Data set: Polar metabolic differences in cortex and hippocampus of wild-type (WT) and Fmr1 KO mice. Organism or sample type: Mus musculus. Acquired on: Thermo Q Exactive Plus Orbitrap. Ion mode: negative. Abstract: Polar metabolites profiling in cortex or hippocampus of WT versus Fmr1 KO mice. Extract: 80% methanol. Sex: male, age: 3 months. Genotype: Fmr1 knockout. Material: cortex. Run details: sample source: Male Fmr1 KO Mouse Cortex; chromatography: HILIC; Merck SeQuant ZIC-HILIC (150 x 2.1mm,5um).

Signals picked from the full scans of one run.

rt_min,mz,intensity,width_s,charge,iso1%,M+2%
11.88,159.113,1.3e5,22,-,-,-
11.90,304.061,1.3e5,16,1,11,10
11.90,236.903,6.2e4,51,-,-,-
11.90,131.034,6.0e4,10,-,-,-
11.90,370.021,3.0e4,29,-,-,-
11.93,254.991,1.3e5,16,1,10,-
11.93,126.055,5.0e4,33,-,-,-
11.93,199.097,3.6e4,63,-,-,-
11.95,89.020,3.3e4,65,-,-,-
11.95,136.862,3.2e4,28,-,-,-
11.95,131.070,3.0e4,26,-,-,-
11.98,239.003,3.3e4,13,-,-,-
11.98,314.880,3.0e4,29,-,-,-
11.98,254.913,6.8e4,54,-,-,-
12.00,120.995,4.3e4,15,-,-,-
12.00,559.934,2.9e4,18,-,-,-
12.01,543.952,2.5e5,19,1,27,18
12.03,109.039,2.7e5,10,-,-,-
12.03,145.051,2.4e5,6,-,-,-
12.03,132.056,2.4e5,10,-,-,-
12.03,90.970,1.7e5,35,-,-,-
12.03,83.024,1.6e5,6,-,-,-
12.03,148.051,1.6e5,6,-,-,-
12.03,122.035,1.4e5,6,-,-,-
12.03,204.033,1.2e5,22,-,-,-
12.03,136.051,1.1e5,6,-,-,-
12.03,157.051,1.0e5,12,-,-,-
12.03,92.024,9.9e4,6,-,-,-
12.03,133.051,8.8e4,6,-,-,-
12.03,118.040,8.3e4,9,-,-,-
12.03,543.969,8.0e4,22,-,-,-
12.03,271.473,7.6e4,15,-,-,-
12.03,93.008,6.9e4,4,-,-,-
12.03,147.067,6.7e4,9,-,-,-
12.03,107.024,6.6e4,4,-,-,-
12.03,81.044,6.4e4,6,-,-,-
12.03,186.078,6.3e4,15,-,-,-
12.03,149.046,6.3e4,4,-,-,-
12.03,189.077,5.7e4,6,-,-,-
12.03,110.035,5.3e4,13,-,-,-
12.03,124.050,5.0e4,4,-,-,-
12.03,137.035,4.6e4,32,-,-,-
12.03,95.024,4.6e4,10,-,-,-
12.03,160.051,4.2e4,20,-,-,-
12.03,601.010,4.1e4,18,-,-,-
12.03,119.024,3.4e4,6,-,-,-
12.03,110.023,3.1e4,25,-,-,-
12.03,228.089,3.0e4,6,-,-,-
12.03,248.023,1.0e5,22,-,-,-
12.03,641.932,3.0e4,13,-,-,-
12.07,132.867,8.9e4,34,-,-,-
12.07,123.901,4.8e4,70,-,-,-
12.10,130.086,2.6e5,31,-,-,-
12.10,312.891,6.8e4,42,-,-,-
12.10,134.864,6.5e4,31,-,-,-
12.10,201.113,4.3e4,10,-,-,-
12.10,698.985,4.1e4,3,-,-,-
12.12,103.058,4.5e4,63,-,-,-
12.12,99.007,3.3e4,28,-,-,-
12.15,131.035,1.1e5,12,-,-,-
12.15,130.040,1.0e5,6,-,-,-
12.15,162.066,5.7e4,16,-,-,-
12.15,294.029,4.9e4,16,-,-,-
12.15,228.089,3.5e4,3,-,-,-
12.15,140.965,3.1e4,50,-,-,-
12.17,121.028,2.7e5,44,-,-,-
12.17,386.034,7.2e4,16,-,-,-
12.17,206.163,3.2e4,81,-,-,-
12.20,136.948,5.4e4,65,-,-,-
12.20,485.199,4.8e4,18,-,-,-
12.20,176.941,3.9e4,39,-,-,-
12.20,103.039,3.5e4,9,-,-,-
12.22,198.917,4.1e4,103,-,-,-
12.24,145.051,1.0e5,6,-,-,-
12.24,131.035,1.0e5,7,-,-,-
12.24,189.077,3.4e4,7,-,-,-
12.24,216.089,3.1e4,6,-,-,-
12.25,323.146,9.9e4,16,1,15,-
12.27,158.943,5.7e4,67,-,-,-
12.27,152.926,4.2e4,74,-,-,-
12.27,93.016,3.5e4,50,-,-,-
12.29,220.899,3.4e4,49,-,-,-
12.29,188.939,3.1e4,32,-,-,-
12.32,145.051,1.6e5,4,-,-,-
12.32,196.928,4.2e4,64,-,-,-
12.32,162.959,3.6e4,25,-,-,-
12.32,205.035,3.3e4,7,-,-,-
12.34,208.934,7.4e4,42,-,-,-
12.34,224.915,4.6e4,25,-,-,-
12.34,133.991,3.2e4,74,-,-,-
12.34,210.931,3.0e4,31,-,-,-
12.37,239.871,6.5e4,32,-,-,-
12.37,328.059,6.4e4,233,-,-,-
12.37,189.003,5.2e4,17,-,-,-
12.37,192.919,3.8e4,41,-,-,-
12.39,166.053,2.8e5,183,-,-,-
12.39,160.892,2.9e4,42,-,-,-
12.39,237.871,1.1e5,38,-,-,-
12.41,238.870,1.2e5,39,-,-,-
12.41,242.873,7.0e4,33,-,-,-
12.41,236.870,6.2e4,24,-,-,-
12.41,116.958,3.2e4,33,-,-,-
12.44,157.051,8.2e4,9,-,-,-
12.44,93.008,3.5e4,9,-,-,-
12.44,201.077,3.2e4,15,-,-,-
12.44,286.057,5.8e4,17,-,-,-
12.46,110.024,2.3e5,9,-,-,-
12.46,230.151,9.5e4,24,-,-,-
12.46,162.892,4.4e4,39,-,-,-
12.49,115.075,2.6e5,95,-,-,-
12.49,121.040,2.5e5,84,-,-,-
12.49,83.024,1.8e5,9,-,-,-
12.49,145.051,1.5e5,4,-,-,-
12.49,132.029,1.5e5,76,-,-,-
12.49,95.024,5.5e4,9,-,-,-
12.49,187.061,4.5e4,29,-,-,-
12.49,276.895,3.4e4,38,-,-,-
12.49,113.034,3.4e4,6,-,-,-
12.49,97.039,3.0e4,12,-,-,-
12.49,99.007,2.9e4,26,-,-,-
12.51,130.086,2.4e5,28,-,-,-
12.51,146.045,1.3e5,73,-,-,-
12.51,87.007,1.3e5,23,-,-,-
12.51,175.043,5.7e4,81,-,-,-
12.54,140.071,4.1e4,106,-,-,-
12.56,145.061,5.2e4,168,-,-,-
12.56,238.128,5.0e4,213,-,-,-
12.58,287.039,5.3e4,29,-,-,-
12.58,445.942,2.9e4,13,-,-,-
12.59,385.016,3.3e4,23,-,-,-
12.61,185.090,8.4e4,25,-,-,-
12.61,533.174,6.9e4,20,-,-,-
12.61,131.035,6.2e4,6,-,-,-
12.61,203.088,4.1e4,26,-,-,-
12.61,119.024,3.3e4,6,-,-,-
12.61,133.040,3.0e4,7,-,-,-
12.61,128.526,3.0e4,10,-,-,-
12.61,198.078,2.9e4,6,-,-,-
12.61,462.004,8.0e4,19,-,-,-
12.61,244.167,3.9e4,22,-,-,-
12.61,483.986,3.5e4,21,1,13,-
12.63,216.051,1.6e5,17,-,-,-
12.63,284.041,1.4e5,16,1,12,-
12.63,440.022,9.3e4,16,1,12,-
12.63,159.527,7.4e4,17,-,-,-
12.63,172.061,7.1e4,19,-,-,-
12.63,95.024,3.7e4,6,-,-,-
12.63,281.031,3.5e4,15,-,-,-
12.63,146.094,3.3e4,16,-,-,-
12.63,447.942,3.1e4,16,-,-,-
12.66,111.008,2.8e5,15,-,-,-
12.66,196.061,8.2e4,19,-,-,-
12.66,343.048,6.2e4,15,1,18,-
12.66,424.036,4.0e4,16,1,12,-
12.66,219.066,3.8e4,26,-,-,-
12.66,113.054,3.2e4,9,-,-,-
12.68,265.057,1.7e5,26,-,-,-
12.68,364.026,7.9e4,20,1,18,-
12.68,358.019,5.8e4,17,-,-,-
12.68,663.115,3.4e4,15,-,-,-
12.68,343.035,3.3e4,24,-,-,-
12.68,131.070,3.1e4,33,-,-,-
12.71,149.060,3.1e4,22,-,-,-
12.71,319.064,2.5e5,25,-,-,-
12.73,121.028,2.9e5,13,-,-,-
12.73,122.035,9.3e4,12,-,-,-
12.73,131.035,8.0e4,9,-,-,-
12.73,107.043,5.7e4,9,-,-,-
12.73,150.066,5.3e4,29,-,-,-
12.73,124.050,4.4e4,17,-,-,-
12.73,107.024,4.4e4,15,-,-,-
12.75,209.009,1.1e5,23,-,-,-
12.75,163.062,8.8e4,28,-,-,-
12.75,147.067,3.5e4,19,-,-,-
12.78,143.107,2.3e5,4,-,-,-
12.78,313.186,1.8e5,28,1,17,-
12.80,133.040,3.0e4,13,-,-,-
12.83,165.018,1.1e5,62,-,-,-
12.85,130.086,1.7e5,6,-,-,-
12.87,90.970,1.7e5,38,-,-,-
12.92,121.028,2.8e5,22,-,-,-
12.97,162.066,4.7e4,10,-,-,-
13.00,107.035,3.4e5,9,-,-,-
13.00,130.086,2.2e5,13,-,-,-
13.00,145.051,1.4e5,9,-,-,-
13.00,94.992,1.2e5,96,-,-,-
13.00,131.035,9.6e4,13,-,-,-
13.00,105.045,9.4e4,9,-,-,-
13.00,134.035,8.7e4,10,-,-,-
13.00,118.040,8.2e4,28,-,-,-
13.00,133.051,7.3e4,9,-,-,-
13.00,147.067,5.8e4,7,-,-,-
13.00,189.077,5.5e4,29,-,-,-
13.00,95.024,5.5e4,7,-,-,-
13.00,107.043,5.0e4,7,-,-,-
13.00,107.024,4.6e4,7,-,-,-
13.00,149.046,4.3e4,4,-,-,-
13.00,153.066,4.0e4,30,-,-,-
13.00,146.071,3.5e4,9,-,-,-
13.00,164.046,3.0e4,6,-,-,-
